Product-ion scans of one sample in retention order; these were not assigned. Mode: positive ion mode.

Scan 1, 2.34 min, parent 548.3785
mass,Relative intensity (%)
104.108,1
119.086,35
133.065,8
135.080,1
235.148,3
243.101,2
263.127,11
279.123,2
307.117,5
397.201,13
411.181,8
488.284,3
489.285,17
507.203,1
531.274,100

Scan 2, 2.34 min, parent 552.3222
mass,Relative intensity (%)
88.113,23
119.086,1
184.073,3
185.067,1
226.124,1
235.146,2
331.143,2
449.258,3
455.138,1
465.221,1
499.359,1
499.429,1
517.432,1
534.388,1
535.290,3
535.422,1
552.321,100

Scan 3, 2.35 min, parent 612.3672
mass,Relative intensity (%)
139.111,1
169.121,1
171.103,1
184.073,3
185.117,3
245.227,1
261.222,1
263.240,2
277.218,2
279.232,21
281.245,3
297.241,7
315.253,9
317.269,2
375.363,4
391.357,15
399.325,2
403.360,2
405.372,10
417.333,3
421.364,4
435.346,18
449.260,3
463.370,2
477.396,1
507.360,3
523.454,3
524.370,12
525.372,51
541.457,5
552.359,1
559.470,46
577.482,100
595.262,2
595.493,70
612.368,14

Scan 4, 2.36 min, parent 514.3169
mass,Relative intensity (%)
55.068,1
59.057,3
71.084,1
83.080,4
91.057,1
100.113,22
119.085,12
135.080,2
149.021,1
197.154,2
199.170,12
217.183,3
247.205,2
263.240,1
279.167,8
281.246,5
329.208,3
391.272,3
413.257,1
413.275,8
414.276,1
415.218,15
433.408,15
443.366,2
443.397,19
451.413,21
458.158,3
461.377,3
461.400,12
479.395,2
479.413,9
497.407,9
497.429,8
514.314,100

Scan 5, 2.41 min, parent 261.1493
mass,Relative intensity (%)
81.072,3
88.116,7
98.976,100
99.981,39
102.126,2
119.086,11
128.109,4
140.004,58
141.002,23
141.039,2
158.994,15
159.032,19
159.971,6
159.998,35
160.037,42
174.106,18
177.083,4
178.021,4
178.061,4
185.183,2
200.032,7
200.056,14
201.019,29
201.062,56
202.092,5
219.085,20
220.112,10
225.185,13
226.173,23
243.128,3
244.130,17
244.164,13

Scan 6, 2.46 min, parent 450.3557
mass,Relative intensity (%)
59.063,90
60.066,10
60.083,31
60.091,14
88.114,3
100.109,5
133.087,4
149.025,11
167.035,3
337.281,11
367.199,12
377.086,2
391.280,32
414.372,5
433.152,100
433.331,5

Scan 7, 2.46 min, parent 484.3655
mass,Relative intensity (%)
62.063,3
88.112,3
89.059,11
97.100,2
109.101,3
133.086,13
155.104,3
177.110,8
217.069,3
221.139,3
265.162,3
305.217,2
310.308,5
312.314,6
321.200,9
332.145,4
333.203,5
341.302,22
342.308,7
343.313,58
353.209,4
355.323,2
362.231,4
364.273,2
411.263,2
423.277,6
424.134,5
449.359,15
449.407,6
466.321,27
466.392,2
467.209,2
467.355,18
467.398,2
475.851,69
484.365,100

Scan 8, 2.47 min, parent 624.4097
mass,Relative intensity (%)
59.063,17
88.114,3
184.074,5
207.029,1
231.164,1
293.213,3
295.107,1
504.307,2
517.423,1
520.189,7
520.271,5
553.462,4
564.361,3
564.401,1
571.459,7
589.478,8
607.446,7
617.458,3
622.429,4
624.411,100

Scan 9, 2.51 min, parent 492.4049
mass,Relative intensity (%)
60.084,1
100.114,3
102.129,100
163.019,2
169.198,1
251.049,5
307.114,9
363.171,21
369.016,2
411.089,2
411.105,2
419.238,13
432.224,2
436.177,2
439.352,1
457.177,2
457.374,4
475.299,29
475.383,10
492.403,55

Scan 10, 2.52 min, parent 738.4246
mass,Relative intensity (%)
60.084,1
100.112,1
101.108,1
102.091,1
102.128,31
525.168,1
581.239,3
637.302,11
738.423,100

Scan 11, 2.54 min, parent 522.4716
mass,Relative intensity (%)
86.097,1
88.113,41
109.105,1
132.137,1
184.071,7
271.207,2
449.156,5
469.401,1
487.341,1
487.418,5
504.345,3
504.414,3
505.424,3
505.444,2
522.474,100

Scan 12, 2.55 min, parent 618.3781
mass,Relative intensity (%)
88.113,42
119.086,1
263.129,1
338.240,1
339.249,1
397.207,1
531.276,7
618.376,100

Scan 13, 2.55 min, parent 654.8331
mass,Relative intensity (%)
337.023,5
393.086,5
469.117,3
525.179,16
526.182,4
581.242,53
582.246,18
637.303,100
638.308,55
654.830,3

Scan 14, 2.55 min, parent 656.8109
mass,Relative intensity (%)
337.027,2
338.026,1
393.088,2
395.093,1
471.121,1
525.182,6
526.184,5
527.186,7
581.241,24
582.247,11
583.248,35
584.249,3
637.306,68
638.311,5
639.310,100
640.311,8
648.293,3
654.328,10
656.808,27

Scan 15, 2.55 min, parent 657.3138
mass,Relative intensity (%)
525.181,1
526.185,2
527.187,4
528.191,5
581.243,5
582.245,5
583.247,10
584.252,30
637.306,16
638.307,15
639.312,4
640.314,100
648.796,1
654.334,2
655.335,2

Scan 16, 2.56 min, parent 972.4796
mass,Relative intensity (%)
525.180,2
581.241,15
637.303,100
638.308,3
654.330,32
972.478,27

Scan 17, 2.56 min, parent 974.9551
mass,Relative intensity (%)
525.180,2
581.242,15
582.246,3
637.302,100
638.311,14
639.309,9
640.310,5
641.313,2
654.329,16
655.336,3
656.332,2
657.348,1
659.284,71
660.293,2
966.446,4
971.882,2
974.953,84

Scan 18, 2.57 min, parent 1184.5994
mass,Relative intensity (%)
119.086,3
263.128,2
307.118,2
397.200,5
411.179,3
531.272,100
548.299,13
637.302,6
654.328,2
1184.596,40

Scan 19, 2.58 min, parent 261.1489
mass,Relative intensity (%)
54.993,2
60.087,7
72.049,4
88.116,4
98.976,100
99.980,17
99.990,3
105.069,6
107.068,3
140.000,38
141.005,36
148.084,3
150.069,7
159.000,18
159.037,59
160.000,32
160.026,4
160.038,17
160.116,2
174.070,6
174.111,4
177.081,6
191.081,4
200.059,14
201.032,14
201.068,20
226.189,2
244.129,4

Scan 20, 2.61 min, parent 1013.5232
mass,Relative intensity (%)
100.119,1
376.315,12
376.342,2
377.194,2
377.252,2
377.309,3
377.328,8
525.191,2
581.228,7
581.250,7
637.306,100
638.301,2
638.329,2
654.330,28
655.345,3
659.288,43
660.296,3
695.374,2
735.286,4
736.281,1
736.412,94
737.401,3
737.422,2
742.291,1
744.265,2
870.005,1
893.248,4
953.503,3
953.540,4
972.447,1
974.422,3
974.920,47
975.431,5
982.380,4
983.395,2
1013.522,63

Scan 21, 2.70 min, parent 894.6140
mass,Relative intensity (%)
89.062,1
119.086,1
133.085,2
151.096,32
307.112,2
347.314,58
364.342,100
391.282,2
397.195,2
487.236,2
531.274,18
548.296,5
553.251,6
554.263,3
555.246,1
894.605,39

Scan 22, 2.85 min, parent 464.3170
mass,Relative intensity (%)
57.072,2
57.078,1
59.994,1
74.098,64
88.113,70
102.129,1
116.053,8
149.024,3
161.128,1
171.141,3
172.115,90
184.074,3
207.028,2
223.061,3
299.928,2
341.018,1
343.007,2
363.208,1
377.211,32
381.159,1
381.218,3
391.290,2
401.337,1
411.332,2
423.313,2
428.351,1
429.082,2
429.326,2
429.351,1
431.091,1
446.359,3
447.110,2
447.295,1
447.341,4
447.375,1
464.317,100

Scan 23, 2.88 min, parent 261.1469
mass,Relative intensity (%)
74.099,8
98.976,100
99.981,11
140.000,30
141.004,60
141.041,3
142.089,17
158.998,20
159.032,26
159.905,9
159.958,6
160.001,44
160.038,16
174.113,15
191.081,10
200.017,7
200.062,3
200.978,10
201.072,56
208.148,10
220.061,3

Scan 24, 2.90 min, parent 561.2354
mass,Relative intensity (%)
321.298,1
449.366,2
505.177,3
525.467,3
543.382,1
543.436,1
543.479,3
561.239,100

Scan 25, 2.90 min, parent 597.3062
mass,Relative intensity (%)
59.062,7
135.118,2
167.185,2
173.127,2
194.059,2
219.173,8
245.219,3
245.230,3
263.234,3
281.248,39
282.238,2
299.261,9
316.197,2
317.208,3
317.269,18
319.226,3
403.206,10
403.219,5
403.356,7
404.368,16
413.263,6
455.138,26
493.160,2
537.283,16
537.301,6
544.379,2
544.463,9
544.492,2
561.478,10
561.505,7
562.493,42
579.426,11
579.500,38
580.487,11
580.517,3
597.305,100

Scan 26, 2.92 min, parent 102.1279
mass,Relative intensity (%)
53.003,1
57.075,1
58.068,2
60.048,47
60.084,32
67.993,1
74.097,1
102.130,100

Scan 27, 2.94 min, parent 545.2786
mass,Relative intensity (%)
165.032,3
183.041,14
229.002,31
273.178,1
295.223,1
321.238,1
379.107,11
435.169,100
545.277,48

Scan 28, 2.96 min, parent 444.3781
mass,Relative intensity (%)
57.072,1
59.062,36
88.113,2
102.128,1
147.076,2
185.120,1
266.256,1
277.214,3
310.216,1
315.172,2
315.189,2
315.253,1
324.229,1
337.190,1
363.358,6
371.199,3
381.370,13
384.245,1
399.263,2
408.379,2
408.399,6
409.351,2
409.366,8
427.301,15
427.364,4
427.383,5
444.381,100

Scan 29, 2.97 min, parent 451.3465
mass,Relative intensity (%)
59.063,41
60.066,11
60.083,14
60.090,3
61.089,7
88.114,5
149.026,9
197.116,7
283.267,9
284.264,18
391.259,14
392.293,25
405.370,4
433.357,41
433.398,7
434.142,7
451.342,100

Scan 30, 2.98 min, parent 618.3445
mass,Relative intensity (%)
88.076,3
88.113,100
119.087,2
263.127,1
337.233,2
397.197,1
435.170,1
531.275,11

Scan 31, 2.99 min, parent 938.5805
mass,Relative intensity (%)
119.085,5
133.065,2
149.024,3
167.034,1
263.127,3
279.158,1
307.118,2
391.283,14
397.201,7
408.312,5
411.179,3
531.273,100
548.294,6
553.262,2
554.254,1
938.576,23

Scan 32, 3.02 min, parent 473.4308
mass,Relative intensity (%)
59.063,10
83.063,1
88.112,15
146.101,1
219.174,5
220.174,1
220.187,1
301.145,6
305.186,1
306.197,2
413.267,100
414.275,9
415.268,2
420.383,2
455.333,2
473.427,14

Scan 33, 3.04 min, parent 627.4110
mass,Relative intensity (%)
59.065,2
88.113,1
97.076,1
167.068,1
168.077,1
203.145,3
219.175,97
237.091,1
237.120,6
237.150,1
240.915,1
301.144,1
413.264,7
424.185,2
433.369,2
434.367,10
505.174,5
610.354,1
610.379,3
610.405,9
610.440,1
610.472,1
627.413,100

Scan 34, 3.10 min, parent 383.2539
mass,Relative intensity (%)
323.224,100
341.236,3
383.253,53

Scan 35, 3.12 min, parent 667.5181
mass,Relative intensity (%)
309.209,17
323.225,25
327.221,1
341.233,1
383.246,4
607.492,26
625.499,1
667.516,100

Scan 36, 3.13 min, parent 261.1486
mass,Relative intensity (%)
54.989,14
59.062,4
88.109,4
98.976,100
99.978,30
140.002,30
142.089,16
159.006,11
159.037,39
160.005,17
160.039,17
201.062,13
215.085,20
243.196,7

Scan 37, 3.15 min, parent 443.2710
mass,Relative intensity (%)
309.209,25
323.225,100
341.234,3
383.246,18
383.280,6

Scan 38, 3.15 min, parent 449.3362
mass,Relative intensity (%)
59.063,72
104.991,2
315.229,1
367.284,20
389.260,7
414.322,1
432.335,3
449.337,100

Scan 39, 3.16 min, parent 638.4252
mass,Relative intensity (%)
59.062,15
294.207,1
526.178,1
553.268,1
578.391,1
581.239,1
582.240,3
582.264,1
593.368,1
603.501,1
621.306,12
638.428,100

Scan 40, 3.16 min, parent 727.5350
mass,Relative intensity (%)
309.210,11
323.226,14
383.249,8
443.266,16
607.495,23
667.519,100
727.540,10

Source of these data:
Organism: Homo sapiens
Study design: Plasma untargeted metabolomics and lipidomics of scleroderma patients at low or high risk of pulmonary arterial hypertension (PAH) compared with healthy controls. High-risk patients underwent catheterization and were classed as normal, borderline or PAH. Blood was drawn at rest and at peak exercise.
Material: plasma
Clinical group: scleroderma, high risk, normal pulmonary pressures
Method: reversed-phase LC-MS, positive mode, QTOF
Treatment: peak exercise
Study: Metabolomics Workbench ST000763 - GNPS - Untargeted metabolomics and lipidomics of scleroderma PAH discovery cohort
